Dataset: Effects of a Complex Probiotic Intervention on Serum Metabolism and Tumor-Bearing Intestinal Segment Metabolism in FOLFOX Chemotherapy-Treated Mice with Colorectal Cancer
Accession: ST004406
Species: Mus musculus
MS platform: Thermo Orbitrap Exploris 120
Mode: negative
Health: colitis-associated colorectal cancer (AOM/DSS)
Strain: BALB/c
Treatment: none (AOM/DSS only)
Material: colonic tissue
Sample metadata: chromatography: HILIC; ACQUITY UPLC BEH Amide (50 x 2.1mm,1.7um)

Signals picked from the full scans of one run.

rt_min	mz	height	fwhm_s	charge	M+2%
3.76	600.178	9.3e4	3	-	-
3.76	578.195	9.3e4	3	-	-
3.76	162.030	9.0e4	14	-	-
3.77	237.036	1.1e6	4	-	-
3.77	343.075	7.1e5	3	-	-
3.77	337.061	6.6e5	3	-	-
3.77	102.056	5.0e5	5	-	-
3.77	228.048	4.7e5	5	-	-
3.77	327.107	3.8e5	4	-	-
3.77	359.044	3.4e5	3	-	-
3.77	234.062	2.8e5	5	-	-
3.77	134.049	2.8e5	4	-	-
3.77	580.113	2.6e5	3	-	-
3.77	381.029	2.4e5	4	-	-
3.77	331.054	2.1e5	3	-	-
3.77	228.036	2.0e5	5	-	-
3.77	353.036	1.9e5	3	-	-
3.77	596.084	1.9e5	3	-	-
3.77	349.089	1.8e5	3	-	-
3.77	375.017	1.7e5	3	-	-
3.77	503.042	1.5e5	3	-	-
3.77	490.042	1.5e5	3	-	-
3.77	404.103	1.4e5	5	-	-
3.77	285.012	1.4e5	3	-	-
3.77	474.074	1.3e5	3	-	-
3.77	142.012	1.2e5	7	-	-
3.77	528.081	1.2e5	3	-	-
3.77	316.053	1.1e5	4	-	-
3.77	234.050	1.1e5	4	-	-
3.77	550.065	1.1e5	3	-	-
3.77	463.032	1.1e5	3	-	-
3.77	784.148	1.1e5	3	-	-
3.77	316.042	9.6e4	5	-	-
3.77	190.015	9.5e4	3	-	-
3.77	246.996	8.9e4	3	-	-
3.77	371.071	8.9e4	3	-	-
3.77	506.097	8.6e4	3	-	-
3.77	618.068	8.4e4	3	-	-
3.78	250.030	1.1e6	5	1	-
3.78	256.044	6.1e5	5	-	-
3.78	266.004	4.5e5	5	-	-
3.78	332.033	3.5e5	4	-	-
3.78	365.057	3.3e5	3	-	-
3.78	253.004	2.8e5	3	-	-
3.78	272.017	2.7e5	5	-	-
3.78	259.018	1.8e5	4	-	-
3.78	338.047	1.7e5	5	-	-
3.78	348.007	1.5e5	3	-	-
3.78	184.001	1.4e5	5	-	-
3.78	244.013	1.4e5	5	-	-
3.78	310.038	1.2e5	4	-	-
3.78	268.978	1.1e5	3	-	-
3.78	288.119	9.9e4	4	-	-
3.78	441.046	9.8e4	3	-	-
3.78	428.054	9.6e4	3	-	-
3.79	414.035	1.2e5	5	-	-
3.79	335.008	1.1e5	5	-	-
3.79	326.014	8.6e4	7	-	-
3.80	304.060	3.6e5	13	-	-
3.80	301.032	3.0e5	8	-	-
3.80	247.092	2.6e5	4	-	-
3.80	388.108	2.1e5	2	-	-
3.80	325.113	1.1e5	3	-	-
3.80	369.067	8.3e4	4	-	-
3.81	378.973	1.1e6	3	-	-
3.81	115.003	1.1e6	3	-	-
3.81	136.964	1.0e6	3	-	-
3.81	270.001	7.6e5	3	-	-
3.81	191.019	6.9e5	3	-	-
3.81	390.951	6.2e5	3	-	-
3.81	203.030	6.0e5	3	-	-
3.81	456.980	5.5e5	3	-	-
3.81	522.030	4.2e5	3	-	-
3.81	288.011	3.5e5	3	-	-
3.81	268.022	3.2e5	3	-	-
3.81	458.977	3.2e5	3	-	-
3.81	257.006	3.2e5	3	-	-
3.81	392.948	3.0e5	3	-	-
3.81	544.013	2.9e5	3	1	-
3.81	305.044	2.9e5	3	-	-
3.81	472.954	2.5e5	3	-	-
3.81	394.947	2.4e5	3	-	-
3.81	459.955	2.4e5	3	-	-
3.81	317.027	2.3e5	4	-	-
3.81	538.983	2.3e5	3	-	-
3.81	460.976	2.2e5	3	-	-
3.81	414.970	2.2e5	3	-	-
3.81	524.027	2.1e5	3	1	76
3.81	590.033	2.0e5	3	-	-
3.81	528.044	1.8e5	3	-	-
3.81	287.016	1.6e5	3	-	-
3.81	299.016	1.6e5	4	-	-
3.81	299.064	1.4e5	5	-	-
3.81	319.043	1.2e5	7	-	-
3.81	313.003	1.2e5	3	-	-
3.81	325.183	1.2e5	12	-	-
3.81	548.009	1.2e5	3	-	-
3.81	315.040	1.1e5	3	-	-
3.81	153.990	8.9e4	3	-	-
3.82	300.011	9.9e5	3	-	-
3.82	314.964	8.0e5	3	-	-
3.82	508.015	5.8e5	3	-	-
3.82	235.991	4.7e5	3	-	-
3.82	349.053	3.7e5	5	-	-
3.82	382.099	3.5e5	3	-	-
3.82	529.997	3.4e5	3	-	-
3.82	510.012	3.3e5	3	-	-
3.82	315.011	2.8e5	3	-	-
3.82	286.032	2.4e5	6	1	46
3.82	512.011	2.2e5	3	-	-
3.82	138.980	2.1e5	3	-	-
3.82	437.073	1.9e5	3	-	-
3.82	531.994	1.9e5	3	-	-
3.82	267.985	1.8e5	3	-	-
3.82	551.978	1.6e5	3	-	-
3.82	554.957	1.6e5	3	-	-
3.82	327.000	1.6e5	3	-	-
3.82	273.037	1.6e5	3	-	-
3.82	284.028	1.4e5	3	-	-
3.82	533.992	1.1e5	3	-	-
3.82	418.966	9.9e4	4	-	-
3.82	279.034	9.6e4	3	-	-
3.82	345.032	9.3e4	5	-	-
3.83	301.064	2.6e5	5	-	-
3.83	71.014	2.0e5	10	-	-
3.83	307.078	1.6e5	10	-	-
3.83	323.045	1.3e5	5	-	-
3.83	218.967	1.2e5	3	-	-
3.83	147.946	8.8e4	35	-	-
3.85	217.007	1.0e6	6	1	-
3.85	236.014	9.8e5	7	1	-
3.85	318.058	7.7e5	5	1	-
3.85	287.049	7.6e5	5	1	-
3.85	251.988	4.4e5	8	-	-
3.85	154.012	3.9e5	6	-	-
3.85	318.017	3.4e5	6	-	-
3.85	217.991	3.2e5	6	-	-
3.85	214.033	3.2e5	6	-	-
3.85	309.030	2.4e5	4	-	-
3.85	238.989	2.3e5	5	-	-
3.85	190.035	2.3e5	3	-	-
3.85	214.020	2.0e5	7	-	-
3.85	333.991	1.9e5	8	-	-
3.85	317.074	1.9e5	5	-	-
3.85	331.012	1.8e5	3	-	-
3.85	387.024	1.4e5	11	-	-
3.85	400.020	1.2e5	6	-	-
3.85	296.023	1.1e5	6	-	-
3.85	415.994	1.1e5	5	-	-
3.85	320.992	1.1e5	6	-	-
3.85	346.986	9.9e4	3	-	-
3.85	303.023	9.7e4	4	-	-
3.85	254.963	9.1e4	6	-	-
3.85	336.966	8.4e4	6	-	-
3.85	325.004	8.3e4	5	-	-
3.85	400.061	8.2e4	8	-	-
3.85	378.026	8.2e4	6	-	-
3.86	322.066	5.8e5	3	-	-
3.86	373.100	4.4e5	3	-	-
3.86	303.059	4.3e5	3	-	-
3.86	404.069	3.7e5	3	-	-
3.86	305.022	2.1e5	8	-	-
3.86	236.004	1.3e5	7	-	-
3.86	229.997	1.2e5	7	-	-
3.86	241.022	1.2e5	3	-	-
3.86	304.043	1.0e5	7	-	-
3.86	312.000	9.1e4	6	-	-
3.87	217.082	8.4e5	3	-	-
3.87	246.980	1.4e5	11	-	-
3.87	133.019	1.3e5	8	-	-
3.87	328.983	8.7e4	8	-	-
3.88	347.002	4.6e5	3	1	34
3.88	223.019	2.6e5	14	-	-
3.88	346.055	2.3e5	6	-	-
3.88	386.032	1.4e5	4	-	-
3.89	302.001	5.8e5	4	-	-
3.89	282.994	3.7e5	3	-	-
3.89	317.975	3.5e5	4	-	-
3.89	353.035	3.5e5	3	-	-
3.89	365.030	2.0e5	8	1	-
3.89	235.972	1.9e5	3	-	-
3.89	384.004	1.6e5	3	-	-
3.89	332.110	1.2e5	4	-	-
3.89	178.972	9.4e4	9	-	-
3.89	350.003	8.6e4	3	-	-
3.89	362.010	8.3e4	4	-	-
3.90	240.870	3.4e5	5	-	-
3.90	283.027	3.0e5	12	-	-
3.90	308.055	2.9e5	3	-	-
3.90	238.869	2.4e5	5	-	-
3.90	237.870	2.3e5	5	-	-
3.90	299.005	2.3e5	11	-	-
3.90	158.009	2.1e5	4	-	-
3.90	381.007	1.6e5	10	-	-
3.90	345.014	1.0e5	10	-	-
3.90	344.957	9.4e4	10	-	-
3.90	447.033	9.0e4	10	-	-
3.92	235.953	1.2e6	7	-	-
3.92	233.077	8.3e5	4	-	-
3.92	254.014	6.0e5	8	1	-
